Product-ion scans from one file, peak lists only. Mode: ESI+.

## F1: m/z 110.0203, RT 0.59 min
mz,intensity
68.9940,2
72.9377,2
77.9994,100
78.0372,3
78.9999,5
87.0046,70
87.0429,2
88.0046,15

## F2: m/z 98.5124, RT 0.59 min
mz,intensity
68.9940,2
72.9378,10
77.9995,100
78.0372,6
81.0702,7
87.0047,88
87.0430,5
88.0045,12
90.9479,4

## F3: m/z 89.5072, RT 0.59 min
mz,intensity
72.0452,55
72.0814,100
72.9378,3
73.0851,4
77.9995,10
87.0046,9

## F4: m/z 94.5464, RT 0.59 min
mz,intensity
53.0194,2
62.0246,79
63.0234,10
67.0550,2
71.0300,100
72.0281,13
80.0351,3
82.0142,9

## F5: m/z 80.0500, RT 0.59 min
mz,intensity
53.0394,1
61.0289,1
72.0813,1
80.0497,100

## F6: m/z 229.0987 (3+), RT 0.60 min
mz,intensity
58.0659,4
70.0657,4
74.0606,11
84.0808,7
86.0063,5
86.0602,18
98.0603,7
99.0083,5
110.0609,5
126.0548,8
132.0112,9
144.0102,62
145.9667,7
158.0804,4
169.9658,4
176.0928,17
184.0435,6
187.9786,20
188.0008,100
190.0539,5
204.0970,9
205.9881,34
206.0104,11
212.0371,5
221.1259,12
246.1206,17
263.1466,46
264.1494,4

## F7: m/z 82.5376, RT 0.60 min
mz,intensity
55.0548,6
56.0504,6
62.0246,78
63.0229,3
71.0294,100
72.0282,6
80.0351,3

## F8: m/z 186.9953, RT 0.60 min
mz,intensity
104.9924,100
121.0078,2
144.0100,3
145.9668,3
145.9891,2
159.0705,3
163.0191,10
181.0278,3

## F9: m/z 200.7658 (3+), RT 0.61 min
mz,intensity
71.0494,5
74.0607,9
83.0137,7
84.0811,8
85.0291,7
86.0603,15
99.0445,16
100.9574,12
114.9823,20
115.9800,11
116.9723,6
118.9678,53
132.0764,5
133.9906,24
135.9564,19
136.9542,17
153.9671,9
154.9650,11
158.9731,51
159.9703,77
161.0292,8
176.0906,32
176.9836,25
177.9793,100
204.0974,11
221.1228,12
246.1211,19
263.1468,50

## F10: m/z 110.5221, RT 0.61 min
mz,intensity
68.9940,2
72.9373,3
77.9994,100
78.0372,3
78.9992,11
87.0046,76
87.0431,3
88.0045,37
97.0096,2

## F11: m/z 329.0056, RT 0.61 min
mz,intensity
98.9841,76
104.9925,100
164.9193,9
174.9924,3
186.9127,5
247.0025,8

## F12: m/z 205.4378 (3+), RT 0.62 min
mz,intensity
57.0705,5
71.0499,5
74.0606,10
85.0290,11
86.0602,16
87.0447,100
98.0603,7
99.0444,19
104.9924,15
110.0609,4
119.9785,8
124.0239,4
140.9665,4
142.0343,18
144.0100,14
149.0239,48
158.9756,10
163.0167,6
163.9682,24
176.0927,33
181.9785,6
181.9943,18
186.0862,5
188.0004,18
221.1258,15
246.1204,22
263.1462,61
264.1491,5

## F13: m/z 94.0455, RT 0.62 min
mz,intensity
62.0246,71
63.0234,4
71.0294,100
72.0281,6
80.0350,3
82.0142,7

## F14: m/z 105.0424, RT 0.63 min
mz,intensity
69.9846,100
76.6153,86
84.9054,84
90.6599,92
93.7571,87

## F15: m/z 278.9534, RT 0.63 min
mz,intensity
57.0705,4
104.9924,100
149.0238,42

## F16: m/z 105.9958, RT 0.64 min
mz,intensity
50.5517,100
65.1236,99

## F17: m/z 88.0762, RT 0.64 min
mz,intensity
70.0658,3
72.0452,21
72.0813,100
88.0764,48

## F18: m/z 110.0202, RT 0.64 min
mz,intensity
71.0738,3
72.9377,2
77.0012,2
77.9994,100
78.0372,3
78.9990,5
87.0046,82
87.0428,4
88.0045,16

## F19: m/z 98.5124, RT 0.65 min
mz,intensity
68.9940,2
72.9375,9
77.9994,96
78.0379,4
81.0704,3
87.0046,100
87.0430,5
88.0044,8
90.9479,4

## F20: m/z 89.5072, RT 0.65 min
mz,intensity
72.0452,15
72.0814,100
73.0843,4
77.9995,3
87.0046,4

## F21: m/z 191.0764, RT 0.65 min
mz,intensity
62.9821,1
84.0809,1
132.9572,1
149.0242,1
149.9600,1
191.0764,100

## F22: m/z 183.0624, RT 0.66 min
mz,intensity
82.9981,3
84.0819,3
95.0500,3
101.0084,23
105.0340,100
106.0373,4
119.0192,50
124.0238,14
137.0299,6
141.9510,2
142.0344,69
143.0352,5
160.0460,8
161.0285,9
179.0393,3
183.0639,5

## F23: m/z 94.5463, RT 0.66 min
mz,intensity
62.0247,57
63.0234,8
71.0294,100
72.0282,15
80.0352,3
82.0142,5

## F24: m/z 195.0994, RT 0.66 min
mz,intensity
68.9632,16
70.9421,3
72.9379,4
84.0810,10
86.9732,2
109.9891,57
111.9682,4
112.9523,5
113.9503,3
113.9634,18
128.0001,6
130.9626,92
131.9610,27
131.9739,4
135.0441,4
148.9734,40
149.9718,14
153.9778,100
154.9770,17
163.0395,49
164.0431,2
171.9893,36
172.9884,8
195.1001,13

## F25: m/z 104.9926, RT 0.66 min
mz,intensity
60.9144,93
81.0602,100
93.0141,100

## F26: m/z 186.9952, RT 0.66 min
mz,intensity
104.9924,100

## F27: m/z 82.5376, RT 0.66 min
mz,intensity
55.0552,4
56.0500,3
62.0245,56
63.0234,3
71.0299,100
72.0288,3
80.0349,4

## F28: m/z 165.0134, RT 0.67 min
mz,intensity
62.9824,2
82.9985,5
100.0249,3
101.0083,32
104.9923,8
119.0192,58
120.0204,3
124.0238,19
137.0299,6
142.0345,100
142.9660,2
143.0356,6
160.0444,7

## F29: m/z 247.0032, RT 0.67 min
mz,intensity
82.9453,3
104.9924,23
164.9195,100

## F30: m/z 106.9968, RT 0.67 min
mz,intensity
58.0654,48
71.0731,35
78.0809,57
79.0542,61
80.0497,42
84.0809,40
91.0541,100
100.0637,30

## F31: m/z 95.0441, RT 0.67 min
mz,intensity
62.0245,58
63.0233,27
67.0549,3
71.0299,100
72.0287,44
80.0351,4
82.0142,5
83.0152,3
84.0114,3

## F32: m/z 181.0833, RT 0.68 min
mz,intensity
62.9821,33
78.9562,27
84.0808,54
98.9756,24
116.9719,14
116.9855,11
123.0423,16
140.9522,24
158.9781,13
175.1187,17
181.0825,100

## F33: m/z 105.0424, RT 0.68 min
mz,intensity
53.9453,100
85.4082,87

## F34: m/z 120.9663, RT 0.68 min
mz,intensity
74.8954,100
84.2849,97
94.3240,98

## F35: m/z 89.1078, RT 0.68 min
mz,intensity
72.0452,2
72.0814,100
73.0844,2

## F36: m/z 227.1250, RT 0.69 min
mz,intensity
62.9823,3
84.0809,1
104.9926,34
110.0709,4
122.0708,1
156.0767,3
164.9308,3
166.9340,4
168.9644,1
186.9120,3
210.0853,1
227.1263,100

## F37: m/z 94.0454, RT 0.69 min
mz,intensity
57.0580,4
62.0246,45
63.0229,3
71.0294,100
71.0737,8
72.0280,6
72.0813,3
80.0351,3
82.0143,4

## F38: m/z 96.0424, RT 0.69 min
mz,intensity
56.8430,35
63.0229,34
72.0288,100
75.3701,33
96.0445,65

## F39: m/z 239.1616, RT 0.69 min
mz,intensity
62.9826,2
96.9224,3
98.9195,4
156.9739,3
164.9307,24
178.9466,4
180.9030,100
198.9835,4
239.1632,26

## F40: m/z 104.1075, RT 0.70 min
mz,intensity
60.9206,56
64.7114,57
72.8162,67
78.1780,63
93.2872,68
104.1076,100

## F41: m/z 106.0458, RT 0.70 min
mz,intensity
50.3298,86
60.0450,100
72.1254,93

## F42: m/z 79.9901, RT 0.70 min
mz,intensity
80.0497,100

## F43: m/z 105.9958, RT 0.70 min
mz,intensity
60.0450,100
64.0163,89
66.9636,51

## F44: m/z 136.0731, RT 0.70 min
mz,intensity
68.0033,41
136.0741,100

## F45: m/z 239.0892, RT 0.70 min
mz,intensity
80.9480,2
96.9222,17
98.9193,21
164.9307,15
178.9464,3
180.9028,100
195.0034,3
239.0878,8

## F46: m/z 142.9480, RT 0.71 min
mz,intensity
71.9475,5
82.9454,7
124.9380,100
142.9477,71

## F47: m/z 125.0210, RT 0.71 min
mz,intensity
82.9453,100
86.0919,13
108.9233,14

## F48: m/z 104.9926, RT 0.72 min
mz,intensity
52.9231,84
73.8176,100
82.6687,95
101.7095,88

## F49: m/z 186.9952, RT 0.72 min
mz,intensity
104.9923,100
124.9380,6

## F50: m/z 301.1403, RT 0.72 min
mz,intensity
80.9483,2
82.9454,3
98.9198,9
100.9170,5
124.9379,4
164.9291,19
168.9621,3
180.9031,100
182.9019,24
184.8882,3
184.9367,2
185.9588,3
202.8849,2
207.9734,11
245.0797,2
261.0881,6
301.1395,48

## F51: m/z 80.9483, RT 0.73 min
mz,intensity
70.5238,1
80.9483,100

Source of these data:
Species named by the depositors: Rattus norvegicus
Instrument: Thermo Q Exactive HF-X Orbitrap
Run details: method: positive ion mode, reversed phase HSS T3; material: Rat H9C2 cell line; chromatography: Reversed phase; ACQUITY UPLC HSS T3 (100 x 2.1mm,1.8um)
Dataset: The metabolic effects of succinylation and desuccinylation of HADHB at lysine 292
